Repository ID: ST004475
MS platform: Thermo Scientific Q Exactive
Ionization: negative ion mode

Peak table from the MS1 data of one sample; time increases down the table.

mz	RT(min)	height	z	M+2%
251.945	1.52	4.4e4	-	-
130.889	1.53	2.3e5	-	-
132.886	1.53	7.7e4	-	-
142.023	1.53	4.3e4	-	-
197.898	1.53	1.0e5	-	-
195.900	1.53	8.2e4	-	-
330.919	1.53	8.0e4	-	-
112.972	1.53	6.1e4	-	-
194.906	1.53	5.6e4	-	-
127.874	1.53	5.2e4	-	-
160.778	1.53	5.2e4	-	-
199.896	1.53	4.6e4	-	-
136.017	1.54	6.8e4	-	-
85.974	1.54	3.6e4	-	-
140.994	1.55	9.6e4	-	-
816.531	1.55	6.9e4	-	-
159.030	1.55	3.8e4	-	-
198.954	1.56	3.2e5	-	-
134.945	1.56	5.0e4	-	-
139.998	1.56	3.6e4	-	-
140.963	1.57	2.0e5	-	-
144.870	1.57	1.6e5	-	-
197.958	1.57	7.8e4	-	-
169.017	1.57	6.4e4	-	-
148.864	1.58	4.8e4	-	-
275.046	1.58	3.3e4	-	-
170.911	1.59	8.6e4	-	-
141.071	1.60	3.0e5	-	-
146.867	1.60	1.8e5	-	-
168.914	1.60	1.2e5	-	-
160.908	1.60	5.9e4	-	-
199.954	1.60	3.4e4	-	-
158.871	1.61	3.4e4	-	-
176.981	1.62	9.1e4	-	-
197.719	1.62	8.3e4	-	-
195.724	1.62	6.9e4	-	-
115.004	1.63	4.2e4	-	-
129.006	1.67	7.2e4	-	-
216.981	1.70	3.7e4	-	-
160.777	1.71	4.9e4	-	-
141.071	1.74	1.5e5	-	-
140.964	1.79	1.0e5	-	-
197.719	1.79	5.2e4	-	-
195.724	1.79	4.5e4	-	-
120.987	1.80	3.8e4	-	-
253.827	1.82	3.7e4	-	-
259.816	1.83	2.2e5	-	-
219.845	1.83	9.5e4	-	-
177.845	1.83	7.2e4	-	-
197.898	1.83	4.0e4	-	-
258.819	1.83	3.5e4	-	-
299.829	1.83	3.5e4	-	-
221.842	1.84	7.0e4	-	-
179.842	1.84	5.6e4	-	-
256.822	1.84	3.5e4	-	-
120.988	1.84	3.4e4	-	-
106.041	1.86	9.0e4	-	-
89.970	1.86	6.7e4	-	-
116.004	1.86	5.9e4	-	-
186.104	1.87	3.0e5	1	-
215.051	1.87	1.2e5	1	-
144.970	1.87	6.7e4	-	-
208.991	1.87	4.1e4	-	-
403.264	1.87	4.0e4	-	-
325.184	1.88	3.6e5	1	-
297.153	1.88	2.4e5	1	-
140.976	1.88	2.2e5	-	-
195.976	1.88	1.5e5	-	-
459.327	1.88	1.5e5	1	-
193.979	1.88	1.2e5	-	-
197.973	1.88	7.2e4	-	-
339.200	1.88	5.4e4	-	-
519.348	1.88	4.9e4	1	-
219.027	1.88	4.8e4	-	-
206.942	1.88	4.5e4	-	-
123.949	1.88	3.9e4	-	-
125.946	1.88	3.7e4	-	-
363.203	1.88	3.5e4	-	-
142.973	1.89	2.0e5	-	-
301.217	1.89	1.9e5	1	-
159.939	1.89	9.9e4	-	-
146.966	1.89	9.4e4	-	-
87.973	1.89	8.7e4	-	-
180.033	1.89	7.6e4	-	-
181.135	1.89	6.7e4	-	-
218.031	1.89	6.4e4	-	-
204.942	1.89	4.3e4	-	-
118.001	1.89	3.8e4	-	-
142.925	1.89	3.7e4	-	-
116.929	1.90	3.4e5	-	-
281.249	1.90	3.0e5	1	-
299.202	1.90	2.8e5	1	-
140.994	1.90	2.1e5	1	39
139.998	1.90	1.0e5	-	-
295.264	1.90	8.8e4	-	-
94.965	1.90	8.6e4	-	-
279.233	1.90	7.4e4	-	-
269.249	1.90	6.8e4	-	-
196.011	1.90	5.3e4	-	-
435.203	1.90	5.1e4	-	-
